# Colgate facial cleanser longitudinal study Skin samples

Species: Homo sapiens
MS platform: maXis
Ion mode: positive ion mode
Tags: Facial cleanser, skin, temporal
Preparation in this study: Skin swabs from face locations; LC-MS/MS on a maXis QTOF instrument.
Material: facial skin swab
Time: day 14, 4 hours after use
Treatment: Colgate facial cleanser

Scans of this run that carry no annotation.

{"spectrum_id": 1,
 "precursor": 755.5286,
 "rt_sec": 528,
 "mz": [115.1106,288.9390,393.1791,469.3408,489.3754,497.3204,501.2936,510.9686,611.4158,734.4905,751.5845,752.5758,753.5001,755.5280],
 "intensity": [1,1,1,1,1,1,2,1,2,1,2,2,3,100]}

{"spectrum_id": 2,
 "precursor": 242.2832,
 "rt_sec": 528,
 "mz": [191.1784,225.2032,226.1718,242.2808],
 "intensity": [6,7,6,100]}

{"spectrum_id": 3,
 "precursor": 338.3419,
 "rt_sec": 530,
 "mz": [95.0840,128.1040,139.0817,140.1421,151.0792,165.0795,206.1681,207.0694,231.1067,273.0496,319.2709,321.3154,336.3219,338.3372],
 "intensity": [9,9,14,7,11,10,9,7,6,7,6,13,10,100]}

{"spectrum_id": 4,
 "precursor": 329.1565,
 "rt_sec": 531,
 "mz": [133.0971,135.1126,159.1194,203.0853,221.1094,229.1017,253.1414,269.1807,273.0905,283.1689,295.1224,327.1278,329.1578],
 "intensity": [18,16,17,10,10,14,15,13,11,26,21,20,100]}

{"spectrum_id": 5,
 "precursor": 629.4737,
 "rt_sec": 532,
 "mz": [273.1915,274.1960,301.2231,302.2224,311.2620,312.2600,317.2237,339.2806,375.2634,376.2636,611.4731,612.4885,613.4728,627.4561],
 "intensity": [100,12,49,20,19,8,7,9,12,12,60,21,18,7]}

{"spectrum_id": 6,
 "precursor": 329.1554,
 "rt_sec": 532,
 "mz": [124.0860,137.0570,152.9978,165.1287,176.1158,207.1258,208.1206,236.1852,245.1304,310.3157,327.1766,327.2486,329.1578],
 "intensity": [17,13,22,10,13,13,12,8,20,7,16,24,100]}

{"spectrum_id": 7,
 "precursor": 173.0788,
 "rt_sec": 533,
 "mz": [172.1718,173.0767],
 "intensity": [22,100]}

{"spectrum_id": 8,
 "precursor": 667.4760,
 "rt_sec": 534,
 "mz": [87.0412,158.1260,173.1207,175.1330,179.1848,213.1677,215.1706,233.1690,311.1614,328.0909,429.0857,430.0865,447.3426,667.4767],
 "intensity": [27,21,31,34,27,27,41,35,30,22,32,22,28,100]}

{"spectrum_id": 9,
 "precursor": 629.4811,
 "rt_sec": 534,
 "mz": [171.1367,241.2146,245.1908,273.1879,283.2153,298.2766,301.2150,302.2213,311.2591,375.2633,611.4615,612.4700,626.4821,629.4795],
 "intensity": [16,21,33,46,18,16,100,18,46,25,79,31,19,23]}

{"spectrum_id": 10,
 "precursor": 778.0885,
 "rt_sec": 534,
 "mz": [203.1301,291.2178,298.9149,317.9358,449.9594,452.9331,469.9910,521.9737,693.9891,694.9893,736.0333,775.5607,776.5809,778.0845],
 "intensity": [9,7,8,18,22,9,7,8,100,22,35,8,8,40]}

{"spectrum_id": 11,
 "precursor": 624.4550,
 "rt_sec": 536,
 "mz": [85.0511,104.0854,125.0992,135.1166,175.1287,381.1940,386.1900,415.9758,457.4089,551.2710,621.5084,622.0250,622.5190,624.4462],
 "intensity": [10,11,11,12,15,11,10,9,10,10,36,97,40,100]}

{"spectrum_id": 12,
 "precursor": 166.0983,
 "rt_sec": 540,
 "mz": [149.0919,166.0978],
 "intensity": [20,100]}

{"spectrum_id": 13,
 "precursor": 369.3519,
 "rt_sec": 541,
 "mz": [81.0683,95.0845,107.0891,147.1163,161.1353,193.1477,195.0900,202.1559,215.1858,243.0240,281.0646,355.0640,367.3255,369.3548],
 "intensity": [16,18,29,28,65,23,16,15,15,20,19,28,28,100]}

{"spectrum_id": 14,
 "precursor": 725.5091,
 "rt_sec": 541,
 "mz": [145.0840,158.1245,175.1321,198.1240,297.2728,327.0772,371.1367,439.1925,552.3260,663.4556,664.4420,723.4820,723.5869,725.5154],
 "intensity": [7,6,14,10,9,7,6,7,9,8,8,6,10,100]}

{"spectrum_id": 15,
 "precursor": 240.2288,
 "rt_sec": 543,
 "mz": [96.0840,123.0786,179.0583,193.1977,196.1749,240.2290],
 "intensity": [5,22,18,23,20,100]}

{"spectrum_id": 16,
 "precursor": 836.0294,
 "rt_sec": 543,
 "mz": [115.1114,117.0870,173.1502,175.1348,231.1910,233.1739,234.1743,244.1610,255.2444,292.2150,299.9236,501.0234,807.9954,836.0248],
 "intensity": [19,40,39,20,12,29,12,14,17,12,19,13,50,100]}

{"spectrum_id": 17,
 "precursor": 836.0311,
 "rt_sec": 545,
 "mz": [115.0747,117.0933,173.1483,175.1306,204.1335,227.2032,231.1998,233.1712,271.9321,291.2259,308.2507,675.9869,808.0038,836.0314],
 "intensity": [33,58,21,36,17,31,27,41,16,22,21,18,100,97]}

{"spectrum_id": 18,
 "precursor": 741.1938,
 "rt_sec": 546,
 "mz": [225.0429,239.0957,281.0509,299.0609,300.0620,355.0752,359.0314,415.0431,429.0868,430.0864,431.0774,503.1091,504.1114,505.1035],
 "intensity": [24,23,14,100,38,27,44,14,32,19,16,49,16,12]}

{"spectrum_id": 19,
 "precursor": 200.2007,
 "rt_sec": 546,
 "mz": [109.0305,165.1244,200.2030],
 "intensity": [12,14,100]}

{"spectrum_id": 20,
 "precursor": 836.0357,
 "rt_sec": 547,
 "mz": [115.1140,117.0897,171.1362,175.1328,199.1721,215.1659,227.2033,233.1737,243.1743,297.2848,389.2516,808.0077,809.0189,836.0322],
 "intensity": [23,86,23,65,37,25,46,75,23,22,36,62,33,100]}

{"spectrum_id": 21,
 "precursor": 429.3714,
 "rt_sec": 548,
 "mz": [109.0996,165.0900,166.1000,177.0914,191.1161,205.0809,207.1232,208.2079,247.1517,249.1859,303.2283,411.3706,427.3246,429.3674],
 "intensity": [22,47,12,12,17,16,12,12,15,14,23,13,16,100]}

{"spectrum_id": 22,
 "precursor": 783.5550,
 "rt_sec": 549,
 "mz": [115.0769,157.1185,194.1199,199.1718,200.1772,221.1332,227.1977,233.1766,273.2104,663.4574,694.9333,779.6084,781.5988,783.5568],
 "intensity": [1,1,1,1,1,1,2,2,1,1,1,2,1,100]}

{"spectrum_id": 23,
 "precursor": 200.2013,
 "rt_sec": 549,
 "mz": [118.0620,158.0088,181.1197],
 "intensity": [65,61,100]}

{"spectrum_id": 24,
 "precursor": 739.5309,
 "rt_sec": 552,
 "mz": [87.0453,117.0914,172.1417,175.1344,223.1430,228.2047,235.1599,279.2375,281.2414,282.2476,313.1628,485.3064,735.5855,739.5289],
 "intensity": [2,2,1,3,1,1,1,1,1,1,2,1,1,100]}

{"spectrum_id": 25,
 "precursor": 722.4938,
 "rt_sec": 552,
 "mz": [157.1177,327.0780,383.1394,439.2022,440.2018,495.2633,496.2644,551.3301,552.3357,607.3896,608.3927,663.4496,664.4564,665.4564],
 "intensity": [7,10,17,29,10,34,10,37,12,29,19,100,58,12]}

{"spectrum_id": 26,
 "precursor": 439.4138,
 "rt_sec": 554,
 "mz": [87.0465,109.0642,195.1132,204.1321,209.1908,227.2012,231.2339,237.2218,253.2048,277.1230,282.2763,305.2521,421.3611,424.3640],
 "intensity": [81,73,62,77,66,74,60,58,87,75,57,100,64,67]}

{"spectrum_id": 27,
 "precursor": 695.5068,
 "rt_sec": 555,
 "mz": [117.0929,131.0711,161.1049,175.1428,199.1667,223.1271,233.1778,239.9774,281.2453,413.2313,425.3360,483.3620,691.5416,695.4971],
 "intensity": [4,4,3,3,3,2,6,2,3,3,3,3,2,100]}

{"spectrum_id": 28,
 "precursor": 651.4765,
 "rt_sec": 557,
 "mz": [117.0889,175.1323,201.1755,226.8714,228.8666,233.1715,237.2295,292.2230,312.2662,324.2977,339.2946,369.2437,463.3419,651.4843],
 "intensity": [4,4,3,3,3,4,4,4,3,3,4,3,4,100]}

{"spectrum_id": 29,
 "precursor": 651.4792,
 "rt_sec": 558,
 "mz": [109.1019,117.0936,128.0724,293.2293,294.1695,349.2522,452.0160,478.4426,529.4941,614.5927,618.4616,648.5635,649.4888,651.4821],
 "intensity": [3,5,6,4,4,4,4,4,6,3,4,4,4,100]}

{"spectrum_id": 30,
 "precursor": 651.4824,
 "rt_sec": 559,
 "mz": [87.0452,117.0927,191.1712,279.2294,297.2372,309.1260,313.2741,318.0284,319.2246,335.2697,407.2958,423.2056,649.4067,651.4727],
 "intensity": [8,17,9,12,10,11,9,10,10,8,9,10,17,100]}

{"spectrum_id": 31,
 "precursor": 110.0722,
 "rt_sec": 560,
 "mz": [109.0780,110.0719],
 "intensity": [30,100]}

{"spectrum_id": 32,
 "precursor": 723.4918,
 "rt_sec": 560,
 "mz": [99.0846,175.1350,291.2163,383.1368,439.1993,495.2636,496.2709,551.3332,552.3143,607.3824,608.4035,663.4518,664.4550,721.5233],
 "intensity": [16,18,24,18,41,54,14,44,23,29,18,100,42,26]}

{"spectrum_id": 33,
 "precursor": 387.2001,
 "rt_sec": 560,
 "mz": [93.0703,113.0590,227.1372,241.0448,255.1597,325.0438,339.3515,341.2044,353.2323,385.2195,385.2526,387.1987],
 "intensity": [16,19,15,14,15,11,10,13,19,10,19,100]}

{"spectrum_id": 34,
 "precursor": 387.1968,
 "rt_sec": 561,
 "mz": [95.0879,98.1037,223.1170,255.1357,283.1447,341.2036,385.2608,387.1949],
 "intensity": [10,21,4,14,11,13,21,100]}

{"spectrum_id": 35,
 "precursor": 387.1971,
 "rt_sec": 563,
 "mz": [107.0834,127.0779,133.0979,139.0782,175.0203,295.2617,297.0807,309.1603,341.1949,385.2072,385.2830,385.3039,385.3459,387.2003],
 "intensity": [28,33,17,23,18,19,27,20,21,21,23,21,69,100]}

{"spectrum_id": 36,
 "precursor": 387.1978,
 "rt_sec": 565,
 "mz": [131.0683,195.1022,213.1059,250.9998,251.1737,287.1424,339.3513,385.2349,385.2967,385.3534,387.2010],
 "intensity": [21,8,18,12,14,12,19,10,22,19,100]}

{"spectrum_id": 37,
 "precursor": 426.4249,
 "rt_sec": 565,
 "mz": [117.0958,121.1038,369.2993,385.3455,393.2543,398.1898,408.4243,409.4115,413.3745],
 "intensity": [56,67,46,100,75,49,32,57,18]}

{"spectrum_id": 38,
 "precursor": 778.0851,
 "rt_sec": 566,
 "mz": [175.1313,227.2028,249.9050,255.2314,331.2388,338.9340,429.9456,449.9542,541.9618,561.9711,693.9896,695.0057,736.0513,778.0833],
 "intensity": [10,10,9,13,9,9,7,10,18,18,100,15,40,67]}

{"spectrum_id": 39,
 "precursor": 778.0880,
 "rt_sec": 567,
 "mz": [215.9729,227.2139,228.2034,255.2255,317.9464,429.9516,430.9534,449.9544,693.9995,694.9904,736.0461,737.0449,774.5583,778.0836],
 "intensity": [10,13,12,14,12,13,10,13,100,19,58,14,8,64]}

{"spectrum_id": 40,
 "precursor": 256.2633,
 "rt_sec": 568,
 "mz": [125.0956,157.1032,182.0857,197.1162,210.0972,227.0966,230.2473,237.1738],
 "intensity": [69,100,83,56,87,64,65,57]}

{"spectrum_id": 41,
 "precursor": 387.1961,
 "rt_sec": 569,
 "mz": [155.1108,189.1238,324.3327,325.2887,385.1830,385.2963,387.1992],
 "intensity": [16,19,16,14,6,23,100]}

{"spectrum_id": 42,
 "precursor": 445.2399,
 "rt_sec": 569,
 "mz": [99.0488,114.0643,155.1043,209.0135,273.2494,311.1894,325.1659,359.0279,425.3251,430.2712,431.0663,443.3339,445.2356],
 "intensity": [15,14,10,7,3,13,13,10,5,10,5,12,100]}

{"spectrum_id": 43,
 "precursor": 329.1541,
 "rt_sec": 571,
 "mz": [100.0828,205.1178,251.1379,261.8970,267.1616,270.0737,270.2782,287.1203,327.1708,327.2479],
 "intensity": [71,85,100,53,57,17,61,78,67,76]}

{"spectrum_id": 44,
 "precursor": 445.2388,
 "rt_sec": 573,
 "mz": [130.0837,141.1633,181.1181,184.2106,194.0890,215.1207,319.2255,339.9879,372.1147,385.2304,425.4015,429.0915,443.3358,445.2353],
 "intensity": [16,17,25,21,15,17,21,25,15,15,19,15,53,100]}

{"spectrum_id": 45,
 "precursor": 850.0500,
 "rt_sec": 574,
 "mz": [117.0879,173.1524,175.1330,227.1973,233.1750,281.2477,291.2165,543.9699,563.9678,675.9829,808.0068,809.0169,810.0144,850.0539],
 "intensity": [10,8,8,22,6,13,8,6,6,19,100,19,8,45]}

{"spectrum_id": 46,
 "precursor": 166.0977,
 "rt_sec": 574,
 "mz": [165.0930,165.1169,166.0955],
 "intensity": [12,17,100]}

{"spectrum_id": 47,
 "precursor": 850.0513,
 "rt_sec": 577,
 "mz": [115.1110,173.1534,175.1319,203.1247,231.1995,233.1779,291.2058,431.9539,451.9400,543.9590,675.9790,807.9943,809.0025,850.0454],
 "intensity": [6,18,10,6,5,5,6,5,5,8,10,100,16,37]}

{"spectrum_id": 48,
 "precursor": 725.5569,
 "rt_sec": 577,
 "mz": [149.1295,209.1234,215.1600,235.1878,281.2495,311.2513,330.2394,370.9798,487.1516,663.4514,665.4532,681.8458,723.5334,725.5530],
 "intensity": [6,6,8,4,4,4,7,4,6,5,5,5,24,100]}

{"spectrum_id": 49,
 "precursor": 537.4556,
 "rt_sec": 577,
 "mz": [177.1672,181.1187,209.1301,211.2008,237.2198,283.2238,284.2628,307.1334,311.2561,476.3111,519.4232,535.3258,535.4298,537.4590],
 "intensity": [25,21,21,30,22,35,23,31,100,25,21,37,34,23]}

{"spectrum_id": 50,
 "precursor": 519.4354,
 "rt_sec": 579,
 "mz": [121.0999,123.1202,153.1628,221.1910,265.1656,270.2830,280.2737,298.2724,299.0762,299.2686,311.2534,459.2587,505.3011,519.4410],
 "intensity": [16,7,6,7,7,8,6,8,7,7,12,6,7,100]}

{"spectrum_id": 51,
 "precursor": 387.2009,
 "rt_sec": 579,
 "mz": [139.1046,198.0810,243.1742,299.0554,367.3457,385.1859,385.2563,385.3008],
 "intensity": [44,30,32,56,70,49,100,31]}

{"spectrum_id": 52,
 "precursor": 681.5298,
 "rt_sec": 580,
 "mz": [116.0477,118.0878,133.0887,233.1752,245.2226,287.1113,427.3078,542.4249,598.9733,625.3824,657.9901,678.6155,679.5013,681.5256],
 "intensity": [2,6,3,3,3,2,5,2,3,4,3,2,10,100]}

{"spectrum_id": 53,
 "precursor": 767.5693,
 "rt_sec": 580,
 "mz": [117.0934,157.1184,175.1326,227.1994,314.2086,319.2112,322.1632,375.2218,384.1919,449.2701,513.3575,722.0245,765.3568,767.5598],
 "intensity": [4,4,11,9,4,5,6,7,4,5,6,4,4,100]}

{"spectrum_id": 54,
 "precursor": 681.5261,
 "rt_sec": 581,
 "mz": [105.0736,180.0705,225.9296,233.1725,281.2326,282.2563,283.2592,303.1436,346.0872,423.1890,621.4601,625.3784,679.5148,681.5237],
 "intensity": [4,3,3,2,2,2,2,2,3,2,3,3,14,100]}

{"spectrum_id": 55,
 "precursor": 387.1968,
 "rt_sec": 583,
 "mz": [168.0702,181.1168,197.1200,210.0064,237.2151,249.1450,255.1566,269.9797,329.0070,341.1959,385.2122,385.2562,385.3004,387.2024],
 "intensity": [21,19,20,13,12,19,17,16,23,16,13,15,26,100]}

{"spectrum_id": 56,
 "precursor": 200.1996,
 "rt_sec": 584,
 "mz": [102.0898,200.2013],
 "intensity": [20,100]}

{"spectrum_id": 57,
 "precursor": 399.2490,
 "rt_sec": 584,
 "mz": [130.0902,175.1056,225.0985,237.1073,259.2311,299.1545,300.7473,339.1765,360.2138,397.2466],
 "intensity": [17,28,22,24,33,100,5,25,20,20]}

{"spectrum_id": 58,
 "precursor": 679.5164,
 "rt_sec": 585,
 "mz": [96.0972,163.0829,239.0914,255.2250,278.2344,311.1011,347.1477,401.1707,491.3726,585.4174,597.9649,640.0514,677.4097,679.5158],
 "intensity": [5,5,3,3,5,4,5,7,6,4,5,3,16,100]}

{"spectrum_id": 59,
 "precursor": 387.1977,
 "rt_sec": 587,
 "mz": [95.0817,197.1185,238.1075,299.0518,309.2253,327.1775,328.2093,341.1877,385.2188,385.2663,385.3025,387.1928],
 "intensity": [2,9,4,8,5,11,3,6,7,17,14,100]}

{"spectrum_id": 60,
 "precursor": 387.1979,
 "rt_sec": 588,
 "mz": [95.0835,169.0777,187.0940,255.1286,256.1295,271.2224,311.1558,339.3463,340.2196,341.1997,367.2016,385.2444,385.2940,387.1980],
 "intensity": [7,7,7,9,12,10,7,6,6,14,9,8,22,100]}

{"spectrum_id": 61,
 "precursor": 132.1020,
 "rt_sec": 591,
 "mz": [103.9610,121.9429,121.9664,122.0211,122.1323,132.1000],
 "intensity": [31,6,100,7,3,66]}

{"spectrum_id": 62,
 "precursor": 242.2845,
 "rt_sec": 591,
 "mz": [197.1220,242.2842],
 "intensity": [12,100]}

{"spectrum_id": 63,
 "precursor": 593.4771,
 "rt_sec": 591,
 "mz": [125.0947,249.1094,257.1083,275.1201,281.1328,303.1859,310.3099,339.2974,346.9221,355.2665,359.0044,590.5237,591.4811,593.4750],
 "intensity": [6,6,4,5,5,5,5,5,6,4,6,6,7,100]}

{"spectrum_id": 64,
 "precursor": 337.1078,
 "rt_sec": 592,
 "mz": [97.0980,269.1178,331.2153,335.1735,335.2023,335.2473],
 "intensity": [46,24,47,29,100,30]}

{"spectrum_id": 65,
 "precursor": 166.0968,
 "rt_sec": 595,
 "mz": [108.0614,109.0714,124.0908,126.0755,149.0713],
 "intensity": [39,25,100,43,37]}

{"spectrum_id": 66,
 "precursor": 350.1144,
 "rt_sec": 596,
 "mz": [205.0147,211.0033,227.0298,228.0177,229.0140,245.0560,268.0599,269.0551,270.0624,309.0869,310.0915,311.0881,339.0932,350.1129],
 "intensity": [4,4,6,6,8,4,100,5,19,84,11,15,4,5]}

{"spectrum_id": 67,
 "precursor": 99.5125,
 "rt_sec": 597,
 "mz": [79.0000,80.0795,84.9947,89.0035,92.9482,94.9444,97.0109],
 "intensity": [31,12,24,48,23,25,100]}

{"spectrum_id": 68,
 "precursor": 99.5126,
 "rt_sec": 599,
 "mz": [84.0020,87.0057,88.0055,90.9482,92.9486,94.9446,96.0070,97.0103],
 "intensity": [46,79,100,49,27,38,6,37]}

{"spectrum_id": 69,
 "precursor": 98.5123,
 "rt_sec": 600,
 "mz": [77.9980,87.0036,90.9484],
 "intensity": [36,100,64]}

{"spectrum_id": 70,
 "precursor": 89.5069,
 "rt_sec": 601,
 "mz": [77.9987,79.0183,81.9351,86.0079,87.0046,88.0031],
 "intensity": [21,5,13,7,100,12]}
